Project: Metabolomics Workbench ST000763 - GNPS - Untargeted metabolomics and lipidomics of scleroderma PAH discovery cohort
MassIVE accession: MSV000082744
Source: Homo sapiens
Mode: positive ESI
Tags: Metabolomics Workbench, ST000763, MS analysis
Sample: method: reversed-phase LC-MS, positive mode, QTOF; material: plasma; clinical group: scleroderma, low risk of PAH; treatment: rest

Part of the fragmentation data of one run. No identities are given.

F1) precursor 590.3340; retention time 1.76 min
**Very strong** 435.1694, 590.3364
**Strong** 491.2307, 229.0024
**Medium** 183.0414, 379.1063
**Weak** 100.1122

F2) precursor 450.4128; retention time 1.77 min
**Very strong** 450.4150, 88.1128
**Strong** 433.1558
**Medium** 433.3207, 433.2524
**Weak** 245.0011, 397.2957, 387.3275, 415.3226, 100.1125, 433.1948

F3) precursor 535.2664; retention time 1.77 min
**Very strong** 535.2659
**Medium** 59.0629, 518.2572, 255.1563
**Weak** 435.1714, 517.3813, 119.0865, 475.3071, 327.2940, 363.1727, 475.2343, 517.4099, 104.1091, 457.2104, 492.2910, 504.3424, 518.4042, 476.2198

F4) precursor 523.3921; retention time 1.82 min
**Very strong** 184.0735, 505.3480
**Strong** 185.0764, 104.1077
**Medium** 340.2936, 125.0002, 105.1108

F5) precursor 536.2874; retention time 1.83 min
**Very strong** 435.1684
**Strong** 536.2881, 491.2300, 229.0014
**Medium** 183.0413, 379.1056, 519.4024
**Weak** 501.3928

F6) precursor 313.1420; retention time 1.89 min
**Very strong** 149.0236, 91.0559
**Strong** 313.1425, 205.0841
**Medium** 220.1278, 235.1448, 239.0727, 220.1139, 235.1616
**Weak** 212.1300

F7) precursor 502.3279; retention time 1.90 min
**Very strong** 502.3223
**Strong** 443.2523
**Medium** 459.2496
**Weak** 104.1079, 441.2323, 485.2919

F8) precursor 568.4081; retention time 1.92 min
**Very strong** 510.3536
**Medium** 568.4055, 184.0726, 492.3430

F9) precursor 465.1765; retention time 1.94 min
**Very strong** 465.1808
**Strong** 259.0124, 213.0529
**Medium** 448.2352, 235.1505, 409.1125, 147.0220, 331.1407, 195.0419, 430.3390, 165.0324
**Weak** 447.1715, 220.1252, 119.0848, 83.0493, 405.1934, 448.3510, 237.1759

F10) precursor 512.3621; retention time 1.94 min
**Very strong** 512.3608
**Medium** 184.0733, 494.3498, 185.0765
**Weak** 186.0783, 104.1078, 495.4001, 105.1101, 477.3943, 125.0002, 329.2980, 327.2017, 431.3892, 459.3833, 86.0976, 510.7405

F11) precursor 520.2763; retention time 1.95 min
**Very strong** 503.2542
**Strong** 447.1930, 313.1196
**Medium** 184.0728
**Weak** 369.1833

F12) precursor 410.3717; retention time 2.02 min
**Very strong** 410.3705
**Strong** 59.0628
**Medium** 369.2139, 151.0775, 166.0902, 308.2342, 393.2488, 220.1418, 234.1572, 177.0910, 165.0894, 336.2644, 294.2146, 163.0758, 178.0923, 365.2255, 393.3353, 322.2432

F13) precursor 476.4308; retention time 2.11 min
**Very strong** 476.4318
**Strong** 296.1979, 100.1131
**Medium** 295.1945, 356.2141, 459.2859, 355.2183, 83.0891
**Weak** 416.2466, 441.3609, 440.3497, 393.2398, 356.2603, 377.3244, 310.1550, 393.1978, 416.2745, 416.3292

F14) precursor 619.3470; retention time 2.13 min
**Very strong** 88.1136
**Medium** 89.1165, 532.2772

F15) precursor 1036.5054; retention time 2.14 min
**Very strong** 531.2725
**Strong** 548.2999, 1036.5096
**Medium** 397.2001

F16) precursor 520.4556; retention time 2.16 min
**Very strong** 520.4529, 184.0736
**Strong** 503.2540, 503.4039
**Medium** 502.3250, 467.3856, 100.1132, 461.2481, 104.1083, 485.4117, 460.2030, 502.3946, 399.3183, 296.1931, 460.2440, 356.2643, 313.1154, 485.3900

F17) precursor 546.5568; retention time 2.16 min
**Very strong** 487.2798
**Strong** 341.3051, 146.9814

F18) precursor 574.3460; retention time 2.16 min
**Very strong** 574.3400
**Strong** 557.2921
**Medium** 533.1732, 487.2366, 454.1805, 88.1136, 556.4440, 184.0728, 539.2840, 119.0838, 421.1978, 514.3270, 417.1631, 542.3862, 423.2154
**Weak** 556.3889, 421.2122, 454.2009

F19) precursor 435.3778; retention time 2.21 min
**Very strong** 435.3782
**Strong** 229.0031, 59.0629
**Medium** 377.2004, 183.0415, 417.3360, 165.0313
**Weak** 352.1949, 334.1906, 379.1019, 418.2326, 159.1181, 117.0119, 279.2243, 103.1327, 399.3056, 399.3390, 102.1310

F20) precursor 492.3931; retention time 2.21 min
**Very strong** 475.3769, 141.0184, 159.0283, 457.3579
**Strong** 475.2934, 281.3210, 251.1998, 363.1720, 439.3540, 419.2379, 177.0376
**Medium** 251.0482, 307.1095, 223.1676, 295.1959, 215.1748, 475.1883, 239.1569

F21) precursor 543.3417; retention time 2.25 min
**Very strong** 543.3417
**Medium** 506.3565, 513.8047, 104.1073, 459.2105, 484.2538
**Weak** 472.4231, 321.2463, 506.2963, 59.0634, 525.3889, 501.2222, 490.4476, 265.1837, 323.2220, 321.2285, 483.3018, 447.2131

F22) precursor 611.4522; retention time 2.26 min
**Very strong** 524.3696
**Strong** 295.1932, 551.4326, 594.4807, 576.4701
**Medium** 184.0716, 558.4576, 506.3640, 279.2325

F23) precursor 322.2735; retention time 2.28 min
**Very strong** 322.2698
**Medium** 239.1487
**Weak** 263.1464, 239.1215, 305.2701, 84.0790, 179.0812, 305.1918, 304.2310, 262.1491, 197.1040, 113.0598, 221.1440, 194.1257, 305.2592, 158.0490

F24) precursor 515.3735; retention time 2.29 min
**Very strong** 265.1750, 273.1794, 247.1641
**Strong** 416.2074, 100.1133, 498.4247, 411.1669, 444.3920, 101.1145, 291.1951, 119.0824
**Medium** 434.4072, 452.4099, 480.3935, 462.4029, 455.1843, 480.4219, 120.0894

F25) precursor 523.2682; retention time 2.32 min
**Very strong** 523.2737
**Strong** 403.2137, 505.4259
**Medium** 59.0642, 487.4102, 184.0730
**Weak** 321.2210, 185.0864, 185.0742, 521.6818, 506.3770, 463.2196, 279.2396

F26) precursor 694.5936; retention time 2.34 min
**Very strong** 694.5945
**Medium** 579.5339, 100.1129, 634.4407
**Weak** 634.4628, 184.0717, 279.2390, 595.4802, 407.2477, 636.4133, 83.0876, 577.4672, 554.3385

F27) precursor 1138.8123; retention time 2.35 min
**Very strong** 546.3500, 1138.8134
**Medium** 487.2753
**Weak** 524.3683

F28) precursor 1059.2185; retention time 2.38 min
**Very strong** 1059.2224
**Medium** 1048.7394, 1047.7354, 524.3685
**Weak** 546.3494, 547.3578, 525.3799, 1055.8318, 797.5399, 538.3885, 805.0186, 506.3540, 104.1085

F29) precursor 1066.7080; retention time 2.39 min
**Very strong** 1066.7079
**Medium** 546.3530
**Weak** 805.0292, 524.3672, 805.5338, 547.3578, 487.2813, 104.1076, 982.5829, 1043.6370, 538.3916

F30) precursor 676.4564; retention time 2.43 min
**Very strong** 676.4531
**Strong** 616.1740
**Medium** 184.0725, 640.4590
